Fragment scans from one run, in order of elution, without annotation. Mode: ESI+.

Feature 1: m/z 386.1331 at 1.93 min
<mz_array>85.028 97.028 98.974 103.039 109.029 127.039 145.050 185.041 201.006 203.021 205.070 219.016 227.090 237.027 261.025 279.037 279.074 321.056 321.086 327.139 329.122 343.131</mz_array>
<intensity_array>247 206 159 296 140 999 408 838 162 145 156 197 192 216 249 281 440 143 223 604 232 430</intensity_array>

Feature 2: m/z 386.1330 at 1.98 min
<mz_array>85.030 103.039 127.038 145.050 185.041 201.006 205.067 219.018 227.087 237.021 261.026 279.038 279.072 297.081 301.123 317.086 321.087 327.143 329.118 343.137 344.134 371.134</mz_array>
<intensity_array>169 245 999 407 634 259 139 229 291 126 135 160 304 123 197 134 145 387 121 569 188 179</intensity_array>

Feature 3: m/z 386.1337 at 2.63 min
<mz_array>85.027 97.028 99.043 103.038 109.028 127.038 128.042 145.050 158.996 169.044 177.009 182.034 191.038 201.005 219.016 245.102 261.065 279.075 321.086 327.140 329.082 329.119</mz_array>
<intensity_array>149 151 181 308 141 999 118 303 124 208 141 176 155 189 252 203 180 419 165 799 144 394</intensity_array>

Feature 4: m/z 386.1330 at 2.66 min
<mz_array>85.028 99.041 103.038 109.027 127.036 128.042 145.049 158.994 185.042 187.060 245.098 279.075 287.073 297.083 327.140 329.121 371.127</mz_array>
<intensity_array>325 315 374 168 999 150 485 202 127 158 126 315 145 129 565 411 206</intensity_array>

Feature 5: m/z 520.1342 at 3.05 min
<mz_array>154.049 193.049 203.069 215.029 228.086 229.090 243.084 331.098 359.130 389.133 459.183</mz_array>
<intensity_array>139 530 78 236 999 159 100 347 167 84 122</intensity_array>

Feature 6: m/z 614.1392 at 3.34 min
<mz_array>325.069 337.071 355.080 379.082 409.093 411.037 429.048 439.104 441.054 447.059 457.111 459.061 471.061 479.096 481.112 497.104 509.103 527.116 531.086 581.126 599.136 600.138</mz_array>
<intensity_array>187 143 175 242 156 153 247 209 321 142 226 159 181 259 143 410 292 214 171 434 999 283</intensity_array>

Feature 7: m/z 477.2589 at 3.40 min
<mz_array>100.076 128.070 154.049 164.069 228.086 234.148 258.149 350.196 351.199</mz_array>
<intensity_array>78 386 59 94 147 54 52 999 251</intensity_array>

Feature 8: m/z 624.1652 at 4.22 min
<mz_array>317.065 540.006 558.017 622.029</mz_array>
<intensity_array>215 94 42 999</intensity_array>

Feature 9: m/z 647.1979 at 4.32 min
<mz_array>127.038 129.054 147.043 148.047 165.054 193.048 291.083 309.097 310.098</mz_array>
<intensity_array>49 41 999 116 44 151 97 222 51</intensity_array>

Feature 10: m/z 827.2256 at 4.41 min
<mz_array>85.029 103.040 127.037 145.048 187.059 207.063 347.074 377.086 378.089 439.237</mz_array>
<intensity_array>58 53 336 115 153 81 63 999 301 56</intensity_array>

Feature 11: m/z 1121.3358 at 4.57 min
<mz_array>109.028 127.038 145.049 161.058 163.059 187.058 193.085 205.071 253.068 271.080 289.090 307.103 317.065 318.069 319.071 415.126</mz_array>
<intensity_array>41 228 186 140 45 65 146 45 51 179 108 58 999 175 43 41</intensity_array>

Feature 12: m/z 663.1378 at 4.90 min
<mz_array>153.055 197.043 304.152 347.078 348.079 377.087 378.191 379.195 660.303 661.304</mz_array>
<intensity_array>90 116 78 165 58 96 316 59 999 444</intensity_array>

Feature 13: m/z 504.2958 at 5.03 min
<mz_array>138.091 139.092 434.219 504.296</mz_array>
<intensity_array>999 68 44 440</intensity_array>

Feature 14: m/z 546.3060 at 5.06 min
<mz_array>147.042 178.061 180.101 181.105 184.073 206.055 207.064 208.069 223.098 244.051 252.034 253.054 285.101 303.108 337.054 338.068 339.075 346.059 362.197 491.163 544.289 546.306</mz_array>
<intensity_array>62 59 999 151 110 140 596 62 47 88 457 98 69 120 482 228 46 107 85 55 214 717</intensity_array>

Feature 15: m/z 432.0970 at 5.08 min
<mz_array>206.057 207.064 226.038 229.046 230.051 235.043 244.049 247.057 253.054 254.056 332.075 338.072</mz_array>
<intensity_array>45 222 43 827 48 124 645 89 999 52 86 180</intensity_array>

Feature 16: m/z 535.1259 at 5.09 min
<mz_array>226.038 235.044 244.049 253.054 254.056 329.068 338.072 339.075 347.078</mz_array>
<intensity_array>45 127 636 999 62 66 847 83 67</intensity_array>

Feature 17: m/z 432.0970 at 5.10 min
<mz_array>206.057 207.064 229.046 235.043 236.091 244.049 245.051 247.058 253.054 254.056 338.074</mz_array>
<intensity_array>41 280 725 110 48 609 40 75 999 60 133</intensity_array>

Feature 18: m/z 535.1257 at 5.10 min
<mz_array>235.043 244.049 253.054 254.056 329.069 338.073 339.076 347.079</mz_array>
<intensity_array>103 594 999 58 51 639 59 48</intensity_array>

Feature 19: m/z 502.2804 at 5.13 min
<mz_array>151.099 153.053 176.142 197.043 207.063 220.169 221.171 418.182 502.280</mz_array>
<intensity_array>62 108 24 97 34 467 90 30 999</intensity_array>

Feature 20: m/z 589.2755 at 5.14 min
<mz_array>135.113 203.104 207.067 237.147 253.111 271.121 272.125 275.195 280.120 308.145 375.169 376.171 467.264 587.342 589.277</mz_array>
<intensity_array>51 59 64 52 208 999 163 52 52 138 261 98 107 55 162</intensity_array>

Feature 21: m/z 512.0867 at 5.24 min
<mz_array>232.035 247.059 248.063 269.042 287.052</mz_array>
<intensity_array>51 999 134 482 49</intensity_array>

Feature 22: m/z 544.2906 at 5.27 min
<mz_array>153.056 176.139 180.101 262.181 283.093 284.096 458.250 544.292</mz_array>
<intensity_array>63 46 318 220 978 133 66 999</intensity_array>

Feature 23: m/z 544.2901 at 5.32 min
<mz_array>147.040 176.140 184.073 262.180 346.160 374.158 374.196 390.188 406.149 420.198 458.252 459.258 460.199 461.198 544.292</mz_array>
<intensity_array>15 24 20 116 19 13 13 12 14 27 99 26 63 25 999</intensity_array>

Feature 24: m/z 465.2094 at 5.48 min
<mz_array>164.045 191.030 231.064 245.098 246.103 308.112 345.073 351.142 358.048 373.071 374.074 462.289 465.210</mz_array>
<intensity_array>70 65 161 999 150 64 106 48 51 108 45 66 302</intensity_array>

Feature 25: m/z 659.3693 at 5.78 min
<mz_array>147.043 148.046 203.049 218.117 219.119 368.221 437.219 442.260 443.259 444.268 513.328 585.338 586.332 599.346 641.356 657.340 659.369</mz_array>
<intensity_array>113 11 11 239 37 40 13 170 54 15 18 50 18 27 18 45 999</intensity_array>

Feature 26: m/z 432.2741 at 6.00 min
<mz_array>138.090 154.049 180.065 210.074 228.086 229.090 432.274</mz_array>
<intensity_array>40 379 46 83 999 99 633</intensity_array>

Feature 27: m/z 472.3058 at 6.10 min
<mz_array>127.036 135.116 147.040 157.101 173.059 203.106 248.127 302.176 306.131 320.149 334.164 358.239 360.181 386.269 387.274 388.209 389.216 398.267 399.282 444.277 445.279 472.307</mz_array>
<intensity_array>47 71 34 31 33 55 27 36 23 35 47 49 39 103 30 150 54 74 24 159 57 999</intensity_array>

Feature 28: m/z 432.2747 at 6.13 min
<mz_array>138.055 154.049 155.050 180.065 210.075 228.086 229.089 430.294 432.275</mz_array>
<intensity_array>38 510 40 57 187 927 95 56 999</intensity_array>

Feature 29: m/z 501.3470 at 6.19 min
<mz_array>147.043 148.046 200.143 218.117 219.121 284.237 285.241 417.253 501.347</mz_array>
<intensity_array>570 40 36 562 82 437 97 50 999</intensity_array>

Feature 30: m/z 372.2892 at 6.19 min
<mz_array>121.089 131.078 134.095 145.100 157.106 174.134 199.151 202.120 218.114 218.185 220.133 221.138 234.145 235.151 248.167 260.160 286.254 287.251 288.200 303.223 372.290</mz_array>
<intensity_array>51 48 102 71 50 44 54 49 48 70 432 72 165 70 50 50 376 54 69 60 999</intensity_array>

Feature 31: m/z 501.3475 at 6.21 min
<mz_array>147.043 148.047 200.143 218.117 219.119 284.236 285.241 417.255 501.347</mz_array>
<intensity_array>801 89 50 718 95 478 119 46 999</intensity_array>

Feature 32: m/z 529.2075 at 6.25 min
<mz_array>135.115 145.027 147.044 177.054 203.107 243.049 245.064 248.129 249.128 284.232 285.238 313.124 390.161</mz_array>
<intensity_array>190 87 227 787 136 259 240 999 153 478 199 429 102</intensity_array>

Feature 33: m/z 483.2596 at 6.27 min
<mz_array>109.028 123.044 127.037 135.041 135.078 135.117 136.118 147.044 147.115 153.053 157.102 161.097 165.053 175.110 179.068 203.106 204.108 221.117 222.120</mz_array>
<intensity_array>108 79 224 85 57 869 98 155 72 122 61 46 109 231 48 999 82 508 76</intensity_array>

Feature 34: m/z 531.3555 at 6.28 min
<mz_array>127.041 135.117 145.027 147.043 148.045 177.055 178.060 201.149 203.105 204.108 248.129 249.125 284.236 285.241 291.091 531.358</mz_array>
<intensity_array>88 155 64 476 70 382 67 50 71 70 523 113 237 79 80 999</intensity_array>

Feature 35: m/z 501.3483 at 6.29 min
<mz_array>147.043 148.047 215.165 218.117 219.120 256.206 284.236 285.240 501.348</mz_array>
<intensity_array>840 73 37 627 94 41 326 79 999</intensity_array>

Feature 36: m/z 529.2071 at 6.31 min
<mz_array>107.085 119.047 119.083 127.038 135.116 145.025 147.043 148.044 173.079 175.108 177.055 178.058 193.050 203.106 204.109 218.115 221.120 248.126 249.129 284.237 285.242 291.083</mz_array>
<intensity_array>63 56 64 121 240 81 999 97 42 60 448 43 64 155 54 52 52 675 117 300 57 97</intensity_array>

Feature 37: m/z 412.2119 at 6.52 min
<mz_array>93.069 129.067 130.062 135.116 172.098 204.064 212.144 237.164 240.102 254.079 256.096 257.102 278.102 282.116 328.118 330.132 331.136 338.176 356.146 412.212</mz_array>
<intensity_array>45 42 42 139 75 52 85 88 50 45 273 84 66 73 45 999 234 99 54 590</intensity_array>

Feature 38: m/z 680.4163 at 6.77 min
<mz_array>147.042 156.036 246.145 277.136 314.206 315.210 331.129 339.188 349.149 534.293 534.801 542.287 552.330 594.384 595.380 596.327 678.404 680.415</mz_array>
<intensity_array>7 8 8 66 34 8 12 8 7 44 28 8 8 15 7 10 49 999</intensity_array>

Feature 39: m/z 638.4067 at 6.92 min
<mz_array>272.201 315.195 356.293 421.222 636.390 638.406</mz_array>
<intensity_array>62 73 152 42 89 999</intensity_array>

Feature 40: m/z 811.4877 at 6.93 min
<mz_array>147.044 218.114 594.386 809.473 811.489</mz_array>
<intensity_array>29 66 38 43 999</intensity_array>

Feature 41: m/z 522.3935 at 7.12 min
<mz_array>147.042 184.072 185.076 218.116 335.259 336.252 370.241 384.255 396.275 436.358 438.299 439.295 440.310 520.372 522.395</mz_array>
<intensity_array>21 252 53 30 37 22 50 22 29 39 74 21 22 42 999</intensity_array>

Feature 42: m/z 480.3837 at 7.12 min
<mz_array>127.015 148.997 155.010 176.993 183.038 223.035 335.257 336.263 339.288 342.238 375.253 396.291 398.298 465.237 478.362 480.384</mz_array>
<intensity_array>94 609 203 67 152 105 627 104 73 94 155 100 77 82 121 999</intensity_array>

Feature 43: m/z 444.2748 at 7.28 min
<mz_array>159.114 173.134 187.149 199.149 200.155 201.161 213.162 269.226 270.228 271.231 444.275</mz_array>
<intensity_array>43 53 135 96 541 249 80 999 243 45 61</intensity_array>

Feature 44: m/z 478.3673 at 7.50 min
<mz_array>98.984 123.120 127.018 155.010 183.042 201.052 258.150 312.198 326.211 327.216 328.220 337.275 338.277 340.230 344.188 359.206 392.344 409.304 478.367</mz_array>
<intensity_array>38 35 62 152 134 45 220 144 228 227 55 321 47 44 63 62 44 47 999</intensity_array>

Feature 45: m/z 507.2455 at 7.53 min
<mz_array>147.043 170.979 227.006 314.218 315.217 356.223 366.243 370.236 394.273 424.285 425.284 446.382 461.204 478.367 507.246</mz_array>
<intensity_array>89 377 83 147 114 204 85 190 101 331 199 131 453 308 999</intensity_array>

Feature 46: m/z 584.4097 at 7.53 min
<mz_array>147.040 165.054 231.084 238.991 336.268 352.301 420.360 421.365 432.254 446.265 447.275 500.314 501.320 582.398 584.408</mz_array>
<intensity_array>21 20 19 17 22 27 141 52 31 34 17 28 23 48 999</intensity_array>

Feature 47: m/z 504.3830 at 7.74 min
<mz_array>170.982 245.132 267.202 298.180 314.216 338.212 339.217 352.226 353.231 354.244 366.239 368.260 420.287 436.319 502.368 504.384</mz_array>
<intensity_array>52 61 60 54 143 112 54 138 210 94 69 163 86 83 66 999</intensity_array>

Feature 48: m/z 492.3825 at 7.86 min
<mz_array>296.232 300.199 326.214 338.208 340.228 341.229 342.235 352.225 354.242 355.240 364.296 368.257 378.310 379.315 380.258 408.288 409.293 413.326 414.331 422.307 490.367 492.384</mz_array>
<intensity_array>8 8 19 14 80 38 10 19 59 22 8 9 16 12 29 141 42 31 15 15 39 999</intensity_array>

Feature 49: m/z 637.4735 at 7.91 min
<mz_array>147.043 148.046 218.116 219.122 282.224 336.268 392.333 418.348 420.363 421.365 445.287 485.311 499.337 500.334 525.353 553.385 554.381 567.388 635.456 635.518 637.473</mz_array>
<intensity_array>67 9 117 17 6 14 9 8 152 63 7 7 16 9 7 20 11 7 49 6 999</intensity_array>

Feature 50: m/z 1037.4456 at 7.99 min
<mz_array>225.015 332.026 361.141 362.144 379.151</mz_array>
<intensity_array>87 79 999 234 105</intensity_array>

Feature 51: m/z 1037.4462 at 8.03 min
<mz_array>224.007 225.014 332.026 361.141 362.144 379.151</mz_array>
<intensity_array>70 141 61 999 227 105</intensity_array>

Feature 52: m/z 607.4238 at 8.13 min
<mz_array>146.059 188.072 420.363 421.366 446.210 447.217 448.221 473.206 474.210 475.215 491.204 519.239 520.243 521.241 547.235 548.238 549.240 551.261 579.260 580.263 581.266 607.425</mz_array>
<intensity_array>51 87 719 186 58 48 42 45 89 99 50 425 123 52 999 398 56 47 981 354 96 478</intensity_array>

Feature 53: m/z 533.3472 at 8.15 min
<mz_array>109.102 119.048 120.052 137.059 143.083 145.100 157.097 159.080 159.116 173.096 185.134 187.110 243.174 244.174 263.091 281.102 283.246 311.234 380.256 456.344 530.386 531.391</mz_array>
<intensity_array>46 999 64 260 56 68 69 106 66 136 48 227 186 49 229 246 49 62 49 160 104 140</intensity_array>

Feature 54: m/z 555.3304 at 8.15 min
<mz_array>363.141 364.145 365.142 471.237 472.237 485.250 497.264 553.445 555.330</mz_array>
<intensity_array>999 160 46 117 47 117 69 56 914</intensity_array>

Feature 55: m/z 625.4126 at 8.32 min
<mz_array>477.988 540.007 558.017 622.029 623.033</mz_array>
<intensity_array>49 120 50 999 245</intensity_array>

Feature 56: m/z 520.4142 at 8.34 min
<mz_array>340.227 350.280 354.242 368.258 382.277 383.281 394.275 436.321 518.399 520.417</mz_array>
<intensity_array>67 31 33 48 122 49 34 53 95 999</intensity_array>

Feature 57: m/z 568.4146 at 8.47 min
<mz_array>147.041 268.205 281.294 282.217 282.279 283.283 299.303 310.310 311.310 327.337 336.267 377.154 414.245 416.259 417.266 420.363 430.276 431.271 484.320 485.324 566.398 568.415</mz_array>
<intensity_array>13 15 18 20 91 18 22 78 22 25 14 13 25 33 15 27 40 16 108 33 113 999</intensity_array>

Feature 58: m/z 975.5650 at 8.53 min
<mz_array>697.341 813.510 975.562</mz_array>
<intensity_array>68 40 999</intensity_array>

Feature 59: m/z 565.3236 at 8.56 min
<mz_array>123.114 124.085 204.047 229.196 282.278 283.275 299.303 309.325 310.309 311.314 327.333 336.268 350.285 368.355 414.245 416.258 428.258 430.275 431.276 454.346 484.323 565.323</mz_array>
<intensity_array>99 185 120 103 842 157 160 156 999 236 122 155 206 139 151 143 110 553 164 135 206 305</intensity_array>

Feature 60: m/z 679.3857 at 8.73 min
<mz_array>81.069 119.047 147.044 148.049 159.080 174.100 175.107 187.110 187.151 188.116 201.163 227.178 241.159 243.174 244.176 255.172 291.083 295.247 311.237 312.237 351.140 511.281</mz_array>
<intensity_array>45 59 999 152 52 134 52 589 67 70 56 50 72 483 107 73 50 41 231 78 90 47</intensity_array>

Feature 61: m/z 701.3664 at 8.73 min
<mz_array>187.109 198.111 509.182 563.230 632.299 701.366</mz_array>
<intensity_array>55 49 87 42 73 999</intensity_array>

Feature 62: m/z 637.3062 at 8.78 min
<mz_array>147.117 337.023 393.086 394.087 469.122 511.278 525.180 526.185 581.244 582.246 583.250 637.306</mz_array>
<intensity_array>46 235 370 43 44 69 358 79 999 308 70 304</intensity_array>

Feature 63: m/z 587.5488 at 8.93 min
<mz_array>533.252 587.549</mz_array>
<intensity_array>132 999</intensity_array>

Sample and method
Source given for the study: food metagenome
Acquired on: maXis
Method: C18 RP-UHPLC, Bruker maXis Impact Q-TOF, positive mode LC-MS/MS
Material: food and beverage
Extract: ethanol
Title: Global Foodomics dataset 3500
Repository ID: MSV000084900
